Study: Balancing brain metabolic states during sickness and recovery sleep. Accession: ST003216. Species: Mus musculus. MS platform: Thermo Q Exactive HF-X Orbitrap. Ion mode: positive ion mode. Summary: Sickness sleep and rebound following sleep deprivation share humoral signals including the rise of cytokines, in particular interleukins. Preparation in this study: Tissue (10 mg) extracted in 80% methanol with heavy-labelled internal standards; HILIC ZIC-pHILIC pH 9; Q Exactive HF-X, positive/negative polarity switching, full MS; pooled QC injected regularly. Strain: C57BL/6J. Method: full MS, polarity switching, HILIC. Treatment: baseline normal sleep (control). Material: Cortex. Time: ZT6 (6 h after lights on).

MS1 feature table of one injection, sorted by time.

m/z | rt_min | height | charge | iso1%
133.0607 | 7.06 | 3.7e5 | - | -
104.1069 | 7.06 | 3.0e5 | - | -
135.1015 | 7.08 | 3.7e6 | - | -
212.0901 | 7.08 | 1.2e6 | - | -
196.0801 | 7.08 | 4.4e5 | - | -
194.1021 | 7.09 | 3.2e6 | 1 | 6
190.1072 | 7.09 | 2.6e6 | - | -
152.0566 | 7.09 | 1.8e6 | 1 | 6
174.1600 | 7.09 | 4.0e5 | - | -
254.0801 | 7.09 | 3.9e5 | - | -
358.1847 | 7.09 | 2.7e5 | - | -
83.0603 | 7.11 | 8.7e5 | - | -
203.1388 | 7.11 | 4.9e5 | - | -
116.0705 | 7.13 | 1.9e6 | - | -
123.0966 | 7.13 | 1.4e6 | - | -
80.0494 | 7.13 | 1.1e6 | - | -
367.1428 | 7.13 | 4.1e5 | - | -
335.1873 | 7.13 | 2.9e5 | - | -
162.0760 | 7.15 | 1.3e6 | - | -
166.0723 | 7.15 | 1.1e6 | - | -
84.0807 | 7.15 | 6.8e5 | - | -
118.0961 | 7.15 | 3.7e5 | - | -
212.1008 | 7.17 | 1.1e6 | - | -
124.1017 | 7.17 | 8.2e5 | - | -
118.0880 | 7.17 | 4.6e5 | - | -
124.1030 | 7.17 | 4.4e5 | - | -
118.0892 | 7.17 | 3.7e5 | - | -
378.1324 | 7.17 | 3.2e5 | - | -
125.0708 | 7.19 | 3.3e6 | - | -
122.0813 | 7.19 | 3.0e6 | - | -
335.1095 | 7.19 | 4.1e5 | - | -
282.1460 | 7.19 | 3.6e5 | - | -
160.0967 | 7.21 | 1.2e6 | 1 | 8
70.0650 | 7.21 | 4.9e5 | - | -
155.0103 | 7.21 | 2.7e5 | - | -
284.2943 | 7.23 | 1.2e6 | - | -
204.1229 | 7.25 | 5.6e6 | - | -
101.0709 | 7.25 | 5.4e6 | - | -
140.0817 | 7.25 | 3.7e6 | - | -
102.0661 | 7.25 | 3.4e6 | - | -
137.0457 | 7.25 | 3.3e6 | - | -
139.1190 | 7.25 | 2.5e6 | - | -
126.0661 | 7.25 | 2.3e6 | - | -
110.0712 | 7.25 | 2.0e6 | - | -
202.1799 | 7.25 | 2.0e6 | - | -
117.0657 | 7.25 | 2.0e6 | - | -
89.0708 | 7.25 | 1.9e6 | - | -
116.0811 | 7.25 | 1.7e6 | - | -
156.0720 | 7.25 | 1.6e6 | - | -
170.0923 | 7.25 | 1.6e6 | - | -
83.0603 | 7.25 | 1.4e6 | - | -
195.0877 | 7.25 | 1.2e6 | - | -
99.0552 | 7.25 | 1.2e6 | - | -
123.0552 | 7.25 | 8.8e5 | - | -
100.0392 | 7.25 | 7.9e5 | - | -
95.0603 | 7.25 | 7.5e5 | - | -
132.0766 | 7.25 | 6.7e5 | - | -
180.0874 | 7.25 | 6.4e5 | - | -
129.0657 | 7.25 | 6.4e5 | - | -
111.0553 | 7.25 | 5.9e5 | - | -
206.1030 | 7.25 | 5.6e5 | - | -
103.0865 | 7.25 | 5.5e5 | - | -
176.0921 | 7.25 | 5.0e5 | - | -
192.1235 | 7.25 | 4.3e5 | - | -
114.0549 | 7.25 | 3.4e5 | - | -
212.1131 | 7.25 | 3.1e5 | - | -
85.0508 | 7.25 | 2.7e5 | - | -
129.1021 | 7.25 | 2.7e5 | - | -
116.0676 | 7.26 | 5.9e5 | - | -
175.0576 | 7.26 | 3.7e5 | - | -
70.0651 | 7.28 | 5.3e6 | - | -
75.0755 | 7.28 | 5.1e6 | - | -
135.1014 | 7.28 | 3.5e6 | - | -
180.1593 | 7.28 | 3.8e5 | - | -
122.0942 | 7.30 | 1.1e6 | - | -
240.1087 | 7.30 | 3.9e5 | - | -
141.9990 | 7.30 | 2.8e5 | - | -
124.0970 | 7.32 | 1.9e6 | - | -
121.0873 | 7.34 | 1.7e6 | - | -
327.1577 | 7.34 | 1.3e6 | 1 | 15
117.0674 | 7.34 | 8.6e5 | - | -
122.0777 | 7.34 | 2.8e5 | - | -
333.1717 | 7.36 | 1.4e6 | - | -
198.0888 | 7.36 | 1.4e6 | 1 | 10
237.1474 | 7.36 | 6.7e5 | - | -
231.1337 | 7.36 | 3.8e5 | - | -
243.1612 | 7.36 | 3.1e5 | - | -
123.0885 | 7.36 | 3.0e5 | - | -
117.0678 | 7.38 | 6.9e5 | - | -
155.1065 | 7.38 | 4.1e5 | - | -
213.0156 | 7.38 | 2.9e5 | - | -
71.0684 | 7.40 | 2.7e5 | - | -
116.0748 | 7.40 | 2.7e5 | - | -
122.0870 | 7.41 | 1.8e6 | - | -
116.0732 | 7.41 | 1.4e6 | - | -
116.0757 | 7.41 | 3.9e5 | - | -
122.0602 | 7.41 | 3.5e5 | - | -
122.0907 | 7.41 | 3.1e5 | - | -
214.0907 | 7.43 | 5.1e6 | - | -
170.0923 | 7.43 | 3.4e6 | 1 | 8
231.1701 | 7.43 | 1.8e6 | 1 | 10
134.1174 | 7.43 | 8.8e5 | - | -
122.0897 | 7.43 | 3.8e5 | - | -
136.1048 | 7.43 | 3.4e5 | - | -
190.1436 | 7.45 | 6.6e5 | - | -
146.0811 | 7.47 | 3.2e6 | 1 | 7
391.9599 | 7.47 | 5.3e5 | - | -
192.0653 | 7.47 | 4.9e5 | - | -
228.0864 | 7.49 | 5.1e5 | - | -
135.1014 | 7.51 | 3.4e6 | - | -
124.0869 | 7.53 | 4.4e6 | - | -
86.0600 | 7.53 | 1.8e6 | - | -
199.0364 | 7.53 | 1.3e6 | - | -
125.0709 | 7.55 | 2.7e6 | - | -
342.2017 | 7.55 | 2.7e5 | - | -
247.1651 | 7.57 | 1.5e6 | 1 | 13
162.0760 | 7.57 | 3.5e5 | - | -
786.1634 | 7.57 | 3.3e5 | - | -
182.0810 | 7.58 | 4.8e6 | - | -
192.1082 | 7.58 | 3.9e6 | - | -
162.1281 | 7.58 | 6.1e5 | - | -
189.1232 | 7.60 | 1.5e6 | 1 | 11
203.0524 | 7.60 | 1.3e6 | - | -
198.0971 | 7.60 | 6.9e5 | - | -
180.0865 | 7.60 | 6.2e5 | - | -
306.0803 | 7.60 | 5.6e5 | - | -
143.0814 | 7.60 | 5.0e5 | - | -
247.1286 | 7.60 | 3.8e5 | - | -
162.0950 | 7.62 | 1.4e6 | - | -
167.0611 | 7.64 | 3.9e6 | - | -
162.0975 | 7.64 | 8.0e5 | - | -
162.1021 | 7.64 | 4.8e5 | - | -
85.0283 | 7.64 | 4.2e5 | - | -
133.0606 | 7.64 | 3.9e5 | - | -
162.1081 | 7.66 | 2.1e6 | - | -
162.1236 | 7.66 | 5.2e5 | - | -
162.1044 | 7.66 | 3.4e5 | - | -
247.0574 | 7.68 | 4.7e6 | 1 | 8
224.1278 | 7.68 | 2.6e6 | - | -
102.0913 | 7.68 | 1.6e6 | - | -
275.1344 | 7.68 | 9.6e5 | - | -
103.0389 | 7.68 | 7.8e5 | - | -
191.1048 | 7.70 | 4.6e6 | - | -
122.0812 | 7.70 | 4.1e6 | - | -
119.0491 | 7.70 | 2.6e6 | 1 | 10
91.0541 | 7.70 | 2.0e6 | 1 | 11
98.9841 | 7.70 | 1.3e6 | - | -
269.0392 | 7.70 | 8.9e5 | - | -
93.0609 | 7.70 | 7.8e5 | - | -
393.1682 | 7.70 | 6.5e5 | 1 | 27
438.1580 | 7.70 | 6.4e5 | - | -
121.0647 | 7.70 | 5.9e5 | - | -
182.1006 | 7.70 | 4.4e5 | - | -
182.0607 | 7.70 | 3.9e5 | - | -
184.0920 | 7.70 | 3.5e5 | - | -
173.0208 | 7.70 | 3.4e5 | - | -
430.1378 | 7.70 | 3.1e5 | - | -
120.0717 | 7.70 | 3.1e5 | - | -
256.1651 | 7.70 | 3.1e5 | - | -
140.0106 | 7.70 | 3.0e5 | - | -
192.1014 | 7.70 | 2.9e5 | - | -
184.1078 | 7.70 | 2.7e5 | - | -
193.0817 | 7.70 | 2.7e5 | - | -
130.0674 | 7.72 | 5.3e6 | - | -
123.0439 | 7.72 | 4.8e6 | 1 | 9
156.0742 | 7.72 | 2.5e6 | - | -
147.0439 | 7.72 | 2.3e6 | 1 | 12
121.0558 | 7.72 | 1.5e6 | - | -
98.0776 | 7.72 | 1.4e6 | - | -
149.0507 | 7.72 | 1.3e6 | - | -
97.0558 | 7.72 | 5.8e5 | - | -
428.1310 | 7.72 | 4.2e5 | - | -
363.1543 | 7.72 | 3.0e5 | - | -
166.1073 | 7.72 | 2.9e5 | - | -
161.5137 | 7.72 | 2.7e5 | - | -
125.0507 | 7.73 | 2.9e6 | - | -
144.0655 | 7.73 | 2.0e6 | 1 | 7
212.0901 | 7.73 | 1.3e6 | - | -
212.0706 | 7.73 | 1.1e6 | - | -
95.0491 | 7.73 | 1.0e6 | - | -
118.0650 | 7.73 | 7.3e5 | - | -
144.0961 | 7.73 | 6.5e5 | - | -
403.1955 | 7.73 | 6.3e5 | - | -
194.1124 | 7.73 | 4.3e5 | - | -
129.0641 | 7.73 | 3.7e5 | - | -
115.0865 | 7.73 | 3.7e5 | - | -
383.2089 | 7.73 | 3.5e5 | - | -
365.1611 | 7.73 | 3.3e5 | - | -
162.7142 | 7.73 | 2.7e5 | - | -
127.0759 | 7.75 | 2.6e6 | - | -
166.0531 | 7.75 | 1.5e6 | - | -
214.0988 | 7.75 | 1.3e6 | - | -
101.0692 | 7.75 | 1.1e6 | - | -
107.0702 | 7.75 | 7.7e5 | - | -
373.1817 | 7.75 | 6.3e5 | - | -
279.1183 | 7.75 | 3.6e5 | - | -
375.1885 | 7.75 | 3.4e5 | - | -
395.1749 | 7.75 | 3.1e5 | - | -
153.1273 | 7.75 | 3.1e5 | - | -
235.1690 | 7.75 | 3.0e5 | - | -
87.0440 | 7.75 | 2.8e5 | - | -
260.0583 | 7.75 | 2.8e5 | - | -
192.1136 | 7.77 | 6.7e5 | - | -
192.1029 | 7.77 | 4.7e5 | - | -
464.1425 | 7.77 | 3.6e5 | - | -
212.1065 | 7.77 | 2.8e5 | - | -
128.1068 | 7.79 | 5.0e6 | - | -
213.0947 | 7.79 | 1.2e6 | - | -
202.1799 | 7.79 | 1.1e6 | - | -
276.1437 | 7.79 | 1.1e6 | - | -
194.1174 | 7.79 | 9.4e5 | - | -
101.0709 | 7.79 | 4.1e5 | - | -
147.0763 | 7.79 | 4.0e5 | - | -
226.1072 | 7.79 | 2.6e5 | - | -
124.0869 | 7.81 | 4.5e6 | - | -
130.0675 | 7.81 | 4.0e6 | - | -
166.0531 | 7.81 | 2.1e6 | - | -
212.0996 | 7.81 | 1.3e6 | - | -
172.0669 | 7.83 | 5.0e6 | - | -
225.1311 | 7.83 | 3.1e5 | - | -
144.1018 | 7.83 | 3.1e5 | - | -
124.0967 | 7.85 | 2.4e6 | - | -
192.0501 | 7.85 | 1.9e6 | - | -
172.1694 | 7.87 | 9.3e5 | - | -
134.1174 | 7.87 | 3.9e5 | - | -
262.1281 | 7.88 | 4.4e5 | - | -
391.9598 | 7.88 | 3.7e5 | - | -
86.0599 | 7.92 | 1.6e6 | - | -
313.9827 | 7.92 | 4.4e5 | - | -
217.1543 | 7.92 | 4.2e5 | - | -
90.0913 | 7.94 | 1.0e6 | - | -
205.0681 | 7.96 | 2.8e6 | 1 | 6
246.1445 | 7.96 | 3.9e5 | - | -
200.1126 | 7.98 | 6.9e5 | - | -
183.0862 | 8.00 | 2.5e6 | - | -
124.0967 | 8.00 | 2.2e6 | - | -
129.0545 | 8.00 | 6.3e5 | - | -
111.0440 | 8.00 | 3.7e5 | - | -
165.0756 | 8.00 | 3.7e5 | - | -
147.0651 | 8.00 | 2.7e5 | - | -
282.1191 | 8.02 | 2.3e6 | 1 | 10
248.1124 | 8.02 | 4.8e5 | - | -
86.0599 | 8.04 | 1.6e6 | - | -
180.0864 | 8.04 | 1.4e6 | 1 | 7
124.0967 | 8.05 | 2.3e6 | - | -
121.0283 | 8.05 | 8.2e5 | - | -
350.1010 | 8.05 | 3.7e5 | - | -
197.0443 | 8.05 | 3.6e5 | - | -
220.1902 | 8.05 | 3.0e5 | - | -
356.0904 | 8.05 | 2.9e5 | - | -
333.1683 | 8.05 | 2.8e5 | - | -
413.1758 | 8.07 | 2.0e6 | 1 | 17
348.0686 | 8.09 | 1.2e6 | 1 | 15
322.1062 | 8.09 | 1.2e6 | 1 | 17
314.0840 | 8.09 | 8.9e5 | - | -
543.1821 | 8.09 | 6.1e5 | 1 | 23
256.0811 | 8.09 | 5.5e5 | - | -
214.0705 | 8.09 | 2.7e5 | - | -
395.1652 | 8.09 | 2.6e5 | - | -
641.2002 | 8.11 | 5.2e5 | 1 | 23
193.9977 | 8.13 | 8.9e5 | - | -
423.1821 | 8.13 | 8.2e5 | - | -
112.0755 | 8.13 | 3.0e5 | - | -
349.1170 | 8.15 | 3.7e6 | 1 | 11
130.1589 | 8.15 | 1.7e6 | 1 | 9
132.0654 | 8.15 | 3.6e5 | - | -
210.0608 | 8.17 | 2.3e6 | 1 | 8
99.0440 | 8.17 | 2.7e5 | - | -
193.0535 | 8.17 | 2.6e5 | - | -
148.0603 | 8.19 | 4.3e5 | - | -
128.1069 | 8.21 | 4.3e6 | - | -
176.0916 | 8.21 | 6.8e5 | - | -
362.1009 | 8.21 | 5.2e5 | - | -
192.0501 | 8.22 | 4.0e6 | - | -
174.0396 | 8.22 | 8.8e5 | - | -
250.0506 | 8.22 | 8.1e5 | - | -
308.0905 | 8.24 | 3.9e6 | - | -
234.0768 | 8.24 | 3.2e6 | - | -
385.1282 | 8.24 | 2.9e6 | 1 | 18
144.9821 | 8.24 | 1.4e6 | - | -
146.9802 | 8.24 | 6.9e5 | - | -
203.0549 | 8.24 | 5.1e5 | - | -
254.9481 | 8.24 | 3.0e5 | - | -
176.9711 | 8.26 | 2.7e6 | - | -
263.0734 | 8.26 | 1.6e6 | 1 | 12
90.0549 | 8.26 | 5.2e5 | - | -
134.0811 | 8.28 | 1.1e6 | - | -
298.0392 | 8.28 | 6.3e5 | - | -
169.0494 | 8.28 | 3.6e5 | - | -
121.0688 | 8.30 | 2.5e6 | - | -
290.1342 | 8.30 | 1.2e6 | 1 | 16
346.1061 | 8.30 | 5.5e5 | - | -
199.0212 | 8.30 | 5.0e5 | - | -
168.0767 | 8.30 | 5.0e5 | - | -
187.0599 | 8.30 | 4.7e5 | - | -
309.0938 | 8.30 | 4.0e5 | - | -
263.0021 | 8.30 | 3.9e5 | - | -
223.0810 | 8.30 | 3.8e5 | - | -
177.0393 | 8.32 | 5.6e6 | 1 | 4
124.0869 | 8.32 | 3.7e6 | - | -
120.0757 | 8.32 | 6.6e5 | - | -
198.9531 | 8.32 | 6.2e5 | - | -
95.0127 | 8.32 | 5.9e5 | - | -
97.0284 | 8.32 | 4.4e5 | - | -
361.0566 | 8.32 | 3.9e5 | - | -
383.0386 | 8.32 | 3.7e5 | - | -
302.9944 | 8.32 | 3.5e5 | - | -
85.0283 | 8.32 | 2.8e5 | - | -
204.0867 | 8.32 | 2.7e5 | - | -
364.1166 | 8.34 | 2.9e6 | 1 | 14
265.0848 | 8.34 | 1.6e6 | - | -
194.0659 | 8.34 | 1.2e6 | - | -
212.1199 | 8.34 | 1.0e6 | 1 | 15
120.0629 | 8.34 | 7.5e5 | - | -
360.1494 | 8.34 | 6.1e5 | - | -
120.0554 | 8.34 | 5.6e5 | - | -
129.0183 | 8.34 | 3.7e5 | - | -
74.0600 | 8.36 | 5.5e6 | - | -
120.0677 | 8.36 | 1.0e6 | - | -
296.0972 | 8.36 | 1.0e6 | - | -
120.0761 | 8.36 | 9.2e5 | - | -
480.1149 | 8.36 | 3.5e5 | - | -
304.0830 | 8.36 | 3.0e5 | - | -
212.1067 | 8.36 | 2.7e5 | - | -
148.0038 | 8.37 | 2.1e6 | - | -
124.0726 | 8.37 | 1.9e6 | - | -
143.0484 | 8.37 | 1.2e6 | - | -
120.0632 | 8.37 | 9.1e5 | - | -
84.0443 | 8.37 | 6.2e5 | - | -
124.0790 | 8.37 | 4.0e5 | - | -
121.0625 | 8.37 | 3.8e5 | - | -
195.1226 | 8.37 | 3.6e5 | - | -
301.1076 | 8.37 | 3.1e5 | - | -
163.9776 | 8.37 | 2.8e5 | - | -
107.0653 | 8.39 | 5.1e6 | - | -
78.0671 | 8.39 | 2.3e6 | - | -
118.1225 | 8.39 | 2.0e6 | 1 | 9
245.0799 | 8.39 | 1.7e6 | - | -
523.0470 | 8.39 | 7.9e5 | - | -
495.1087 | 8.39 | 6.3e5 | - | -
398.0325 | 8.39 | 5.3e5 | - | -
141.0181 | 8.39 | 4.5e5 | - | -
203.1388 | 8.39 | 3.6e5 | - | -
331.1528 | 8.39 | 3.0e5 | - | -
773.0756 | 8.41 | 8.5e5 | - | -
250.0903 | 8.41 | 6.2e5 | - | -
276.1914 | 8.41 | 5.3e5 | - | -
620.1230 | 8.41 | 4.4e5 | - | -
170.0923 | 8.43 | 2.1e6 | - | -
241.1292 | 8.43 | 1.8e6 | - | -
301.9854 | 8.43 | 3.6e5 | - | -
247.1284 | 8.43 | 3.3e5 | - | -
97.0647 | 8.43 | 2.7e5 | - | -
170.0575 | 8.45 | 3.9e6 | - | -
212.0890 | 8.45 | 1.3e6 | - | -
442.1272 | 8.45 | 6.5e5 | - | -
213.0919 | 8.45 | 5.3e5 | - | -
429.0880 | 8.45 | 4.1e5 | - | -
205.1180 | 8.45 | 3.4e5 | - | -
106.0862 | 8.45 | 3.3e5 | - | -
128.0259 | 8.47 | 2.5e6 | - | -
124.9997 | 8.47 | 2.3e6 | - | -
125.0711 | 8.47 | 2.2e6 | - | -
111.0803 | 8.47 | 3.7e5 | - | -
229.0850 | 8.47 | 3.0e5 | - | -
105.0334 | 8.47 | 2.8e5 | - | -
191.1024 | 8.49 | 3.5e6 | - | -
752.0933 | 8.49 | 8.8e5 | - | -
282.0987 | 8.49 | 7.3e5 | - | -
329.0046 | 8.49 | 6.5e5 | - | -
249.1845 | 8.49 | 3.9e5 | - | -
126.0337 | 8.50 | 5.0e6 | - | -
126.0252 | 8.50 | 3.3e6 | - | -
126.0116 | 8.50 | 2.7e6 | - | -
98.9840 | 8.50 | 1.7e6 | - | -
688.5864 | 8.50 | 1.4e6 | - | -
689.5851 | 8.50 | 1.0e6 | - | -
768.1199 | 8.50 | 9.5e5 | - | -
634.5928 | 8.50 | 9.2e5 | - | -
501.0649 | 8.52 | 5.5e6 | - | -
876.1082 | 8.52 | 2.2e6 | 1 | 56
127.0188 | 8.52 | 2.0e6 | - | -
697.0999 | 8.52 | 1.3e6 | - | -
252.0359 | 8.52 | 8.0e5 | - | -
813.6006 | 8.52 | 7.1e5 | 2 | 79
141.0909 | 8.52 | 4.2e5 | - | -
127.0212 | 8.54 | 4.7e6 | - | -
376.0505 | 8.54 | 3.8e6 | - | -
258.0725 | 8.54 | 2.7e6 | - | -
240.0993 | 8.54 | 9.7e5 | - | -
518.0915 | 8.54 | 8.3e5 | - | -
149.1170 | 8.54 | 4.5e5 | - | -
108.0112 | 8.56 | 2.8e6 | - | -
751.0936 | 8.56 | 2.4e6 | - | -
393.0770 | 8.56 | 1.6e6 | - | -
233.1130 | 8.56 | 1.2e6 | - | -
469.1971 | 8.56 | 9.3e5 | - | -
503.0607 | 8.56 | 8.4e5 | - | -
98.9841 | 8.58 | 3.3e6 | - | -
283.1094 | 8.58 | 2.7e6 | - | -
